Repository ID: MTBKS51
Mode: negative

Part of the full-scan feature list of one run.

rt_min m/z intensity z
4.79 633.091 1.7e1 -
4.79 146.945 1.3e1 -
4.80 535.172 1.8e1 -
4.80 463.154 1.7e1 -
4.80 688.271 9.1e0 -
4.80 593.146 9.1e0 -
4.81 585.199 4.3e1 -
4.81 102.950 2.7e1 -
4.82 753.226 5.8e1 -
4.82 390.124 3.5e1 -
4.82 1033.396 2.5e1 -
4.82 1048.379 1.0e1 -
4.83 702.224 2.3e1 -
4.83 853.296 1.7e1 -
4.83 119.001 7.1e0 -
4.83 165.060 6.1e0 -
4.84 665.163 2.3e1 -
4.84 1034.385 1.8e1 -
4.84 1376.383 1.6e1 -
4.84 190.927 9.0e0 -
4.84 859.305 7.1e0 -
4.85 913.348 5.1e1 -
4.85 112.990 7.1e0 -
4.85 765.291 5.1e0 -
4.86 914.324 2.6e1 -
4.86 492.105 9.1e0 -
4.87 390.137 2.6e1 -
4.88 510.196 5.2e1 -
4.88 511.207 1.6e1 -
4.89 195.071 2.4e1 -
4.90 1126.073 5.4e1 -
4.90 463.942 3.5e1 -
4.90 422.995 3.2e1 -
4.90 807.037 2.7e1 -
4.90 848.996 2.5e1 -
4.90 833.995 2.3e1 -
4.90 755.051 1.7e1 -
4.90 763.072 1.3e1 -
4.90 359.131 5.8e1 -
4.90 747.059 5.5e1 -
4.90 739.062 5.2e1 -
4.90 371.059 3.0e1 -
4.90 805.036 2.8e1 -
4.90 1059.176 2.7e1 -
4.90 734.857 2.7e1 -
4.90 1096.126 2.4e1 -
4.90 727.122 2.3e1 -
4.90 477.070 1.6e1 -
4.90 1089.168 1.4e1 -
4.91 1057.179 6.5e1 -
4.91 1466.159 6.4e1 -
4.91 738.063 6.0e1 -
4.91 764.064 5.2e1 -
4.91 207.034 4.9e1 -
4.91 1042.193 4.4e1 -
4.91 751.079 2.6e1 -
4.91 203.073 2.3e1 -
4.91 1057.361 2.1e1 -
4.91 663.125 1.7e1 -
4.91 752.097 1.4e1 -
4.91 720.101 1.4e1 -
4.92 178.064 5.8e1 -
4.92 239.062 5.6e1 -
4.92 1127.082 4.7e1 -
4.92 699.124 3.5e1 -
4.92 402.129 3.0e1 -
4.92 832.004 2.9e1 -
4.92 115.924 2.6e1 -
4.92 710.133 2.5e1 -
4.92 387.057 2.5e1 -
4.92 135.049 2.3e1 -
4.92 121.031 1.5e1 -
4.93 482.004 3.4e1 -
4.93 666.146 2.7e1 -
4.93 489.956 1.9e1 -
4.94 768.042 5.0e1 -
4.95 509.924 2.0e1 -
4.96 763.287 2.0e1 -
4.96 971.158 1.7e1 -
4.96 549.124 1.8e1 -
4.98 526.009 5.8e1 -
4.98 225.066 5.8e1 -
4.98 814.986 3.3e1 -
4.98 465.936 2.8e1 -
4.98 766.027 1.8e1 -
4.98 121.034 1.2e1 -
4.99 420.991 6.1e1 -
4.99 143.956 4.7e1 -
4.99 340.080 4.4e1 -
4.99 440.002 4.0e1 -
4.99 231.937 2.7e1 -
4.99 959.344 2.3e1 -
4.99 446.120 1.8e1 -
4.99 687.081 1.3e1 -
4.99 897.309 9.1e0 -
5.00 803.010 3.5e1 -
5.00 463.950 3.4e1 -
5.00 787.978 1.2e1 -
5.00 227.936 1.0e1 -
5.01 178.068 4.8e1 -
5.01 680.139 4.6e1 -
5.01 943.353 3.3e1 -
5.01 1124.041 1.5e1 -
5.01 437.997 1.5e1 -
5.01 509.914 1.1e1 -
5.01 539.120 9.1e0 -
5.01 554.925 2.1e1 -
5.01 504.141 9.1e0 -
5.02 845.270 1.3e1 -
5.03 469.204 3.5e1 -
5.03 717.268 3.4e1 -
5.03 730.253 1.5e1 -
5.03 555.214 1.1e1 -
5.05 759.292 4.8e1 -
5.05 738.072 7.1e0 -
5.06 716.250 1.2e1 -
5.07 117.934 1.3e1 -
5.07 618.102 2.4e1 -
5.07 853.321 1.9e1 -
5.07 390.134 1.4e1 -
5.07 103.926 8.1e0 -
5.08 753.227 3.2e1 -
5.08 178.977 8.1e0 -
5.09 206.977 1.4e1 -
5.09 112.987 5.3e0 -
5.10 389.126 6.4e1 -
5.10 162.988 1.2e1 -
5.10 174.877 9.1e0 -
5.11 1000.364 1.0e1 -
5.11 733.059 1.0e1 -
5.12 207.034 4.2e1 -
5.12 679.152 3.3e1 -
5.12 102.952 2.8e1 -
5.12 401.126 1.6e1 -
5.12 445.115 1.4e1 -
5.12 617.289 1.2e1 -
5.12 163.044 1.1e1 -
5.12 686.255 9.1e0 -
5.12 183.020 1.3e1 -
5.13 415.207 1.8e1 -
5.13 189.022 7.1e0 -
5.14 657.116 5.4e1 -
5.14 611.116 4.3e1 -
5.14 997.369 8.1e0 -
5.14 969.339 7.1e0 -
5.15 416.107 3.7e1 -
5.15 514.132 1.6e1 -
5.15 698.250 8.1e0 -
5.16 427.203 6.1e1 -
5.16 301.123 2.5e1 -
5.16 561.108 1.4e1 -
5.17 427.107 3.2e1 -
5.17 122.062 2.1e1 -
5.18 118.997 9.1e0 -
5.19 690.211 4.0e1 -
5.19 503.165 2.8e1 -
5.19 944.346 9.1e0 -
5.19 879.243 6.1e0 -
5.20 371.118 6.5e1 -
5.20 146.944 1.3e1 -
5.21 341.102 3.1e1 -
5.21 534.181 2.8e1 -
5.21 729.246 1.5e1 -
5.21 702.251 1.1e1 -
5.21 1091.438 7.1e0 -
5.22 577.158 4.8e1 -
5.22 515.158 4.7e1 -
5.22 411.173 2.2e1 -
5.22 145.938 1.1e1 -
5.23 133.020 3.0e1 -
5.23 999.357 1.5e1 -
5.23 797.297 6.1e0 -
5.23 1107.402 6.1e0 -
5.23 776.249 2.0e1 -
5.23 871.319 6.1e0 -
5.24 115.004 8.1e0 -
5.25 381.965 2.0e1 -
5.25 103.924 1.7e1 -
5.25 134.992 9.4e0 -
5.25 353.983 7.8e0 -
5.26 121.033 4.9e1 -
5.26 578.162 1.4e1 -
5.27 837.344 1.6e1 -
5.27 178.981 1.0e1 -
5.28 789.224 2.6e1 -
5.28 855.330 1.0e1 -
5.29 615.223 1.9e1 -
5.29 763.287 1.2e1 -
5.29 923.310 2.1e1 -
5.29 183.015 1.6e1 -
5.30 137.012 5.3e1 -
5.30 753.235 2.9e1 -
5.30 532.084 2.2e1 -
5.30 482.093 2.2e1 -
5.30 115.923 1.5e1 -
5.30 579.002 1.0e1 -
5.32 781.294 4.5e1 -
5.32 206.976 1.4e1 -
5.32 601.221 1.0e1 -
5.33 419.142 6.5e1 1
